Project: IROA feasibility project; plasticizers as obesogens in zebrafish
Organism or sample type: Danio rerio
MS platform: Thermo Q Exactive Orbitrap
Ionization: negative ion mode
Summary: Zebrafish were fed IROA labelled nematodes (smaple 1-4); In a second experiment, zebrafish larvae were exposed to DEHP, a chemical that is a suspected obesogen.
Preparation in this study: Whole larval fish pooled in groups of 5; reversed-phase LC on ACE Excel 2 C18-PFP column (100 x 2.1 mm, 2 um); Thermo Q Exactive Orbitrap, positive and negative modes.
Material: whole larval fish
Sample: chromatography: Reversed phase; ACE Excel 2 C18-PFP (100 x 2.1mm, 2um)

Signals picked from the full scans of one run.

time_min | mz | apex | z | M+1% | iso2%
12.51 | 265.147 | 4.7e5 | 1 | 15 | 4
12.54 | 420.249 | 2.5e6 | 1 | 23 | 4
12.54 | 410.222 | 6.9e5 | 1 | 24 | 32
12.54 | 374.244 | 5.7e5 | 1 | 23 | 3
12.58 | 191.108 | 3.3e5 | 1 | 14 | 1
12.61 | 239.129 | 6.1e5 | 1 | 13 | 2
12.63 | 500.276 | 3.1e5 | 1 | 26 | 5
12.68 | 311.185 | 4.9e5 | 1 | 22 | 2
12.76 | 293.176 | 5.4e6 | 1 | 20 | 3
12.76 | 361.163 | 4.7e5 | 1 | 19 | 3
12.76 | 500.276 | 2.1e5 | 1 | 28 | 5
12.78 | 315.254 | 3.8e5 | 1 | 19 | 3
12.79 | 313.079 | 7.0e5 | 1 | 27 | 15
12.89 | 214.051 | 5.6e5 | 1 | 14 | 2
12.96 | 315.254 | 1.8e6 | 1 | 20 | 3
13.14 | 293.175 | 6.2e5 | 1 | 20 | 3
13.24 | 277.181 | 1.1e6 | 1 | 19 | 2
13.31 | 194.082 | 6.7e5 | 1 | 9 | 1
13.42 | 325.185 | 2.3e5 | - | - | -
13.51 | 293.179 | 2.8e5 | 1 | 17 | 4
13.54 | 277.145 | 9.0e5 | 1 | 18 | 2
13.75 | 325.185 | 2.1e5 | 1 | 19 | -
13.90 | 165.041 | 9.3e5 | - | - | -
13.97 | 221.154 | 8.1e5 | 1 | 15 | 1
14.21 | 233.155 | 7.4e5 | 1 | 17 | 1
14.32 | 239.068 | 4.7e5 | 1 | 11 | 2
14.45 | 299.259 | 5.0e5 | 1 | 19 | 2
14.58 | 299.259 | 4.1e5 | 1 | 19 | 3
14.82 | 239.059 | 1.2e6 | - | - | -
14.82 | 165.041 | 3.3e5 | - | - | -
14.82 | 240.059 | 2.0e5 | - | - | -
15.24 | 250.144 | 4.4e5 | 1 | 17 | 2
15.28 | 830.594 | 3.1e5 | - | - | -
15.37 | 745.546 | 3.1e5 | 1 | 48 | -
15.67 | 239.059 | 1.1e6 | - | - | -
15.67 | 313.079 | 5.0e5 | 1 | 28 | 16
15.73 | 327.233 | 3.9e5 | 1 | 26 | 4
15.89 | 106.041 | 5.2e5 | - | - | -
16.23 | 533.182 | 2.5e5 | - | - | -
16.28 | 885.546 | 8.3e5 | 1 | 50 | 16
16.34 | 283.263 | 9.0e5 | 1 | 21 | 2
16.69 | 313.078 | 6.5e5 | 1 | 26 | 15
16.69 | 165.041 | 4.3e5 | - | - | -
16.77 | 861.550 | 2.0e5 | - | - | -
16.81 | 132.868 | 2.2e5 | - | - | -
16.82 | 134.866 | 2.0e5 | - | - | -
16.85 | 146.966 | 2.7e5 | - | - | -
16.86 | 102.956 | 3.5e5 | - | - | -
16.86 | 180.973 | 2.4e5 | - | - | -
16.87 | 129.976 | 3.1e5 | - | - | -
16.97 | 135.971 | 2.3e5 | - | - | -
16.98 | 112.985 | 5.1e6 | 1 | 2 | 1
16.99 | 248.960 | 2.8e5 | - | - | -
17.02 | 99.019 | 7.5e5 | - | - | -
17.02 | 160.063 | 2.1e5 | - | - | -
17.02 | 110.036 | 2.8e6 | 1 | 5 | -
17.02 | 122.036 | 2.6e6 | 1 | 5 | 1
17.02 | 107.036 | 2.0e6 | 1 | 5 | 14
17.02 | 170.047 | 1.0e6 | - | - | -
17.02 | 147.031 | 9.9e5 | 1 | 5 | 5
17.02 | 158.047 | 8.5e5 | - | - | -
17.02 | 135.031 | 6.3e5 | 1 | 6 | 13
17.02 | 149.046 | 6.1e5 | 1 | 5 | -
17.02 | 124.015 | 5.9e5 | 1 | 4 | -
17.02 | 161.047 | 5.5e5 | 1 | 3 | -
17.02 | 146.047 | 4.4e5 | 1 | 5 | -
17.02 | 123.031 | 4.0e5 | 1 | 5 | -
17.02 | 174.042 | 3.6e5 | - | - | -
17.02 | 121.052 | 3.3e5 | - | - | -
17.02 | 136.051 | 3.3e5 | 1 | 7 | -
17.02 | 150.031 | 2.8e5 | 1 | 5 | -
17.02 | 124.051 | 2.8e5 | - | - | -
17.02 | 197.058 | 2.6e5 | - | - | -
17.02 | 88.006 | 2.1e5 | - | - | -
17.03 | 117.021 | 4.8e6 | 1 | 5 | 16
17.03 | 141.021 | 2.2e6 | 1 | 5 | 2
17.03 | 108.020 | 1.8e6 | 1 | 5 | -
17.03 | 155.036 | 1.3e6 | 1 | 5 | 13
17.03 | 134.036 | 1.2e6 | 1 | 4 | 5
17.03 | 121.028 | 1.2e6 | - | - | -
17.03 | 118.005 | 1.1e6 | 1 | 6 | -
17.03 | 157.051 | 1.1e6 | 1 | 3 | 23
17.03 | 132.020 | 1.0e6 | 1 | 5 | 10
17.03 | 156.032 | 9.2e5 | 1 | 5 | -
17.03 | 142.016 | 8.7e5 | 1 | 6 | -
17.03 | 128.013 | 7.6e5 | - | - | -
17.03 | 102.009 | 6.2e5 | - | - | -
17.03 | 107.012 | 5.5e5 | - | - | -
17.03 | 159.031 | 5.4e5 | - | - | -
17.03 | 144.020 | 5.0e5 | - | - | -
17.03 | 132.032 | 4.5e5 | - | - | -
17.03 | 184.063 | 4.4e5 | - | - | -
17.03 | 146.036 | 4.0e5 | - | - | -
17.03 | 145.016 | 3.9e5 | 1 | 4 | -
17.03 | 168.032 | 3.9e5 | - | - | -
17.03 | 144.032 | 3.9e5 | - | - | -
17.03 | 182.047 | 3.8e5 | - | - | -
17.03 | 133.015 | 3.6e5 | - | - | -
17.03 | 104.013 | 3.6e5 | - | - | -
17.03 | 109.028 | 3.2e5 | - | - | -
